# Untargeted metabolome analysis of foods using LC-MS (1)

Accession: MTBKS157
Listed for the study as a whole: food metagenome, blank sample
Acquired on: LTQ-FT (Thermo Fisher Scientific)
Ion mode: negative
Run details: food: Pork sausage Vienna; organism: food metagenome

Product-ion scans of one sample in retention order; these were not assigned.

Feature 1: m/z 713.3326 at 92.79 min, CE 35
519.312 / 1.000
520.299 / 0.202

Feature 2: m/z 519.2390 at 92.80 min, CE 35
395.263 / 1.000
357.254 / 0.430
247.142 / 0.231
409.308 / 0.222
383.277 / 0.140
271.128 / 0.131
501.295 / 0.113
504.326 / 0.083
257.207 / 0.070
371.291 / 0.062
477.178 / 0.059
475.412 / 0.043
503.480 / 0.032
396.321 / 0.026

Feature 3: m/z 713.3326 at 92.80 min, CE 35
520.322 / 1.000
521.301 / 0.362
519.329 / 0.354

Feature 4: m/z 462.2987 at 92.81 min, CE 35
195.980 / 1.000
401.309 / 0.694
402.402 / 0.246
265.289 / 0.149
139.997 / 0.062
197.056 / 0.061
419.370 / 0.055
447.294 / 0.050
445.247 / 0.047
152.981 / 0.023

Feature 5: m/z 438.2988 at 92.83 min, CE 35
377.320 / 1.000
378.440 / 0.068
395.416 / 0.034
140.007 / 0.034

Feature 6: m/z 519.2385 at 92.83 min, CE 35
395.340 / 1.000
357.199 / 0.481
247.160 / 0.251
409.405 / 0.214
383.238 / 0.126
271.198 / 0.123
257.164 / 0.117
501.494 / 0.095
504.343 / 0.083
477.380 / 0.048
475.399 / 0.041
272.176 / 0.040
489.390 / 0.034
396.417 / 0.030
239.144 / 0.025
502.550 / 0.022

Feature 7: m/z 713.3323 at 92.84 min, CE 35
520.368 / 1.000
519.336 / 0.355
521.354 / 0.326

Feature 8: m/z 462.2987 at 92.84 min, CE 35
195.993 / 1.000
401.320 / 0.630
402.295 / 0.542
197.084 / 0.141
445.346 / 0.091
447.460 / 0.086
139.955 / 0.065
419.317 / 0.064
448.418 / 0.047
152.858 / 0.046
420.330 / 0.043
427.100 / 0.027

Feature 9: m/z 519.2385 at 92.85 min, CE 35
395.247 / 1.000
357.267 / 0.585
396.268 / 0.539
462.487 / 0.414
247.206 / 0.291
409.248 / 0.259
358.258 / 0.211
271.181 / 0.150
257.130 / 0.149
410.320 / 0.128
383.376 / 0.123
501.486 / 0.099
384.206 / 0.090
504.478 / 0.075
248.249 / 0.073
477.439 / 0.069
502.386 / 0.064
478.425 / 0.062
433.266 / 0.054
272.127 / 0.049
371.206 / 0.045
475.313 / 0.042

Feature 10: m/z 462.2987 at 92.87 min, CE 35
195.950 / 1.000
401.294 / 0.778
265.282 / 0.222
402.301 / 0.221
197.047 / 0.079
266.308 / 0.070
140.038 / 0.051
419.426 / 0.036
447.279 / 0.029
445.432 / 0.024

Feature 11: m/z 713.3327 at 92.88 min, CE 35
520.304 / 1.000
521.322 / 0.407
519.352 / 0.326

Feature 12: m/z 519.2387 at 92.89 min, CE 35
395.221 / 1.000
357.229 / 0.493
396.268 / 0.366
462.470 / 0.282
409.290 / 0.241
247.161 / 0.222
271.158 / 0.167
358.253 / 0.159
501.402 / 0.119
383.348 / 0.116
257.208 / 0.115
410.337 / 0.079
477.298 / 0.073
504.354 / 0.055
384.351 / 0.050
248.176 / 0.050
475.479 / 0.048
272.143 / 0.047
502.418 / 0.043
172.948 / 0.042
371.277 / 0.038
433.283 / 0.037

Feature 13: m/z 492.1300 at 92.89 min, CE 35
456.227 / 1.000
454.164 / 0.487
455.348 / 0.254

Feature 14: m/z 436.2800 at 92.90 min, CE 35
375.345 / 1.000
196.025 / 0.935
239.278 / 0.268
418.377 / 0.063
391.314 / 0.062
139.931 / 0.061
400.230 / 0.061
417.435 / 0.060
283.005 / 0.036
376.439 / 0.035
394.209 / 0.028
419.420 / 0.023
398.235 / 0.023

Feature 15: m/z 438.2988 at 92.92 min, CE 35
377.330 / 1.000
378.361 / 0.244
140.004 / 0.045
395.392 / 0.026

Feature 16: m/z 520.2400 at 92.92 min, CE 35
395.309 / 1.000
462.412 / 0.795
396.275 / 0.771
357.281 / 0.540
409.303 / 0.285
247.123 / 0.274
358.275 / 0.258
271.074 / 0.168
383.338 / 0.151
257.116 / 0.129
410.390 / 0.127
501.341 / 0.125
384.266 / 0.092
502.516 / 0.075
433.188 / 0.075
248.210 / 0.069
272.219 / 0.066
475.372 / 0.065
484.218 / 0.063
477.247 / 0.061
505.331 / 0.059
504.473 / 0.049

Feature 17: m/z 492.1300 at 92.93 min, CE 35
456.241 / 1.000
454.197 / 0.533
455.347 / 0.194
295.245 / 0.069
267.297 / 0.048
457.286 / 0.040
473.354 / 0.024

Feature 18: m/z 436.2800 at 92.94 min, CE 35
196.021 / 1.000
375.321 / 0.767
239.211 / 0.232
393.343 / 0.131
139.970 / 0.089
418.394 / 0.066
417.377 / 0.046
152.893 / 0.030
325.206 / 0.020
400.205 / 0.020

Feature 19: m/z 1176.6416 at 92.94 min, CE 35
939.497 / 1.000
1040.351 / 0.462
463.786 / 0.357
1161.946 / 0.336
519.587 / 0.318
1158.542 / 0.278
713.120 / 0.257

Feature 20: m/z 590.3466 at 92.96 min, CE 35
530.346 / 1.000

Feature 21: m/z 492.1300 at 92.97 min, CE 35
456.253 / 1.000
454.179 / 0.422
455.149 / 0.114
295.335 / 0.089

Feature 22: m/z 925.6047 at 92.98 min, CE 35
462.141 / 1.000
907.454 / 0.508
561.189 / 0.373
439.356 / 0.337
463.350 / 0.335
436.358 / 0.253
864.924 / 0.186
440.145 / 0.127
827.856 / 0.126
608.297 / 0.124
406.299 / 0.119
492.275 / 0.110
377.256 / 0.105
438.468 / 0.068
657.047 / 0.058
464.393 / 0.046
857.645 / 0.038

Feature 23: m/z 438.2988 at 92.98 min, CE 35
377.290 / 1.000
378.323 / 0.257
140.024 / 0.033
395.246 / 0.032

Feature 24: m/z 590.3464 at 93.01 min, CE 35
530.331 / 1.000
554.175 / 0.045

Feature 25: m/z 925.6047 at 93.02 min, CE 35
462.389 / 1.000
640.837 / 0.262
907.390 / 0.231
463.479 / 0.165
438.497 / 0.123
845.831 / 0.116
695.391 / 0.106
867.695 / 0.095
524.321 / 0.065
863.670 / 0.062
407.307 / 0.057
802.200 / 0.056
753.648 / 0.054
759.463 / 0.047
453.466 / 0.046
637.554 / 0.042
772.567 / 0.038
819.785 / 0.038
629.372 / 0.035
436.346 / 0.032

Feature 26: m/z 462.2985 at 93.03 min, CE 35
196.078 / 1.000
402.326 / 0.934
403.320 / 0.506
197.046 / 0.376
197.998 / 0.168
401.271 / 0.132
447.313 / 0.119
375.412 / 0.106
445.507 / 0.050
420.264 / 0.048
448.512 / 0.046
446.378 / 0.043
140.097 / 0.043
449.254 / 0.031
140.964 / 0.024
406.326 / 0.022
421.358 / 0.022

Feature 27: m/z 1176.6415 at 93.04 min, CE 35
1107.737 / 1.000
955.994 / 0.738
771.456 / 0.633
845.680 / 0.305
1157.567 / 0.302

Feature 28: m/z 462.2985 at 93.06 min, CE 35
196.004 / 1.000
401.391 / 0.987
265.324 / 0.257
140.021 / 0.067
419.502 / 0.033

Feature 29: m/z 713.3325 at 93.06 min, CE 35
519.345 / 1.000

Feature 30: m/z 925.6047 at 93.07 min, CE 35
462.289 / 1.000
463.269 / 0.935
438.491 / 0.399
568.374 / 0.381
641.719 / 0.214
857.602 / 0.203
867.244 / 0.174
519.561 / 0.170
439.799 / 0.163
549.397 / 0.120
343.173 / 0.109
849.678 / 0.107
907.098 / 0.107
464.376 / 0.084
878.988 / 0.063

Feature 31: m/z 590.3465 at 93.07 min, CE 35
530.399 / 1.000
554.394 / 0.033

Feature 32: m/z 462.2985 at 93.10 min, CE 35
401.379 / 1.000
195.949 / 0.938
265.332 / 0.223
140.018 / 0.054
419.312 / 0.028
152.983 / 0.027

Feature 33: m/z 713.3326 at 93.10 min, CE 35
519.320 / 1.000

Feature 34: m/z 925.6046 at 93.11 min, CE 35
462.530 / 1.000
463.761 / 0.199
810.569 / 0.139
466.300 / 0.108
896.393 / 0.083
834.537 / 0.068
666.674 / 0.032
721.304 / 0.031
401.323 / 0.030
889.939 / 0.026

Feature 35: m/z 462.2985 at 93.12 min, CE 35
402.317 / 1.000
196.000 / 0.938
197.025 / 0.377
403.340 / 0.277
401.291 / 0.115
140.014 / 0.075
420.400 / 0.066
198.008 / 0.048
267.298 / 0.048
375.359 / 0.035
152.948 / 0.029
447.399 / 0.028
448.486 / 0.023
449.475 / 0.021

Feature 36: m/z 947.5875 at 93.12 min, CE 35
462.443 / 1.000
886.489 / 0.021

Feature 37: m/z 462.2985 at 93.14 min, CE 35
195.979 / 1.000
401.333 / 0.835
265.252 / 0.228
139.935 / 0.067
419.283 / 0.024
152.949 / 0.022

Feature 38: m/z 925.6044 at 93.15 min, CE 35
463.305 / 1.000
530.586 / 0.540
402.384 / 0.366
543.329 / 0.329
407.353 / 0.209
888.195 / 0.197
894.247 / 0.164
485.242 / 0.110
403.352 / 0.075

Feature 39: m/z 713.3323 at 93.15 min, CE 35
519.297 / 1.000

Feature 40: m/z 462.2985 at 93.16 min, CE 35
195.967 / 1.000
402.359 / 0.999
196.986 / 0.357
266.335 / 0.249
403.362 / 0.227
401.304 / 0.156
265.246 / 0.116
198.102 / 0.089
139.938 / 0.053
420.417 / 0.045
375.340 / 0.034
448.422 / 0.029
447.399 / 0.028
152.884 / 0.024

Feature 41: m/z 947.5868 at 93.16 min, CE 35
462.410 / 1.000
886.410 / 0.031
401.416 / 0.022

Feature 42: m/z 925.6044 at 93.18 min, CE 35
462.384 / 1.000
463.362 / 0.473
659.555 / 0.176
805.641 / 0.156
858.044 / 0.124
784.839 / 0.118
656.382 / 0.103
850.673 / 0.102
444.253 / 0.095
744.710 / 0.082
378.128 / 0.074
460.559 / 0.039

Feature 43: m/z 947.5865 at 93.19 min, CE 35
462.363 / 1.000
401.279 / 0.036

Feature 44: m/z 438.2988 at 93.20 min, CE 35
377.337 / 1.000
395.323 / 0.104
378.414 / 0.063
196.107 / 0.023

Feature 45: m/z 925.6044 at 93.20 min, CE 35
881.135 / 1.000
306.956 / 0.609
463.516 / 0.454
539.487 / 0.339
763.255 / 0.250
898.104 / 0.237
464.414 / 0.214
837.332 / 0.144
658.118 / 0.136
704.649 / 0.080

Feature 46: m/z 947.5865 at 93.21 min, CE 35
462.378 / 1.000
463.329 / 0.530
887.466 / 0.054

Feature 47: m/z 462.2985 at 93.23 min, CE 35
195.995 / 1.000
401.284 / 0.808
402.311 / 0.252
265.304 / 0.240
197.047 / 0.076
140.002 / 0.076
419.357 / 0.037
152.886 / 0.032

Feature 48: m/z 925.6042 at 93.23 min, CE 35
881.395 / 1.000
909.268 / 0.945
462.771 / 0.814
464.539 / 0.696
841.514 / 0.627
463.523 / 0.555
492.403 / 0.306
555.916 / 0.272
424.957 / 0.195
867.357 / 0.195
274.899 / 0.177
863.093 / 0.143
801.467 / 0.130

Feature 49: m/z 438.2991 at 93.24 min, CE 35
377.341 / 1.000
395.352 / 0.097
378.418 / 0.068
139.994 / 0.041
196.004 / 0.020

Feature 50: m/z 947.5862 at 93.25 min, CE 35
462.427 / 1.000
463.391 / 0.439
886.559 / 0.037

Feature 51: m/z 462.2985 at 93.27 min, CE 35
195.999 / 1.000
401.306 / 0.817
402.293 / 0.292
265.281 / 0.205
197.004 / 0.078
139.943 / 0.058
419.319 / 0.031
152.953 / 0.022

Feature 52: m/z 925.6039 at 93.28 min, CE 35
910.560 / 1.000
744.572 / 0.623
297.202 / 0.417
868.555 / 0.404
775.143 / 0.366
606.177 / 0.358
559.325 / 0.354
462.166 / 0.200
875.070 / 0.152
419.191 / 0.136
623.486 / 0.135
464.699 / 0.129
462.861 / 0.089

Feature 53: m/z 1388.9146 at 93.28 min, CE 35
1120.310 / 1.000

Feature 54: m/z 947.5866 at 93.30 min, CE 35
462.374 / 1.000
463.335 / 0.419
401.094 / 0.021

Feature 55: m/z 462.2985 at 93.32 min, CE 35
195.989 / 1.000
401.317 / 0.727
402.305 / 0.261
265.295 / 0.186
197.046 / 0.085
140.027 / 0.082
266.294 / 0.071
419.291 / 0.028
152.965 / 0.025

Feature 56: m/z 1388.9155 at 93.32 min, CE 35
1367.454 / 1.000

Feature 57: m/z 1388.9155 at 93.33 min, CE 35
1145.296 / 1.000

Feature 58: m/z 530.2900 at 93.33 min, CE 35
462.365 / 1.000
305.353 / 0.114

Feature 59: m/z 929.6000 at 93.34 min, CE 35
911.903 / 1.000
862.009 / 0.302
756.782 / 0.281
893.920 / 0.205
831.490 / 0.163
891.481 / 0.142
885.602 / 0.110
528.379 / 0.095
466.563 / 0.047

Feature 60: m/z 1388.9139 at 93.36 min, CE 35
1371.169 / 1.000
1343.545 / 0.306

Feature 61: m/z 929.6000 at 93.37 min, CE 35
883.165 / 1.000
462.322 / 0.694
466.674 / 0.501
769.704 / 0.401
855.735 / 0.322
553.321 / 0.268
464.439 / 0.250
911.550 / 0.222
877.801 / 0.210
870.524 / 0.126

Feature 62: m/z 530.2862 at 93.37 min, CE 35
462.436 / 1.000
305.359 / 0.086

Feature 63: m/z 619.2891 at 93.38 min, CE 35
303.358 / 1.000
439.215 / 0.458
315.083 / 0.437
240.988 / 0.265
259.235 / 0.122
600.291 / 0.054
583.380 / 0.045
531.450 / 0.034
424.968 / 0.033
601.234 / 0.029
223.025 / 0.029
463.237 / 0.025
333.366 / 0.024
558.561 / 0.023
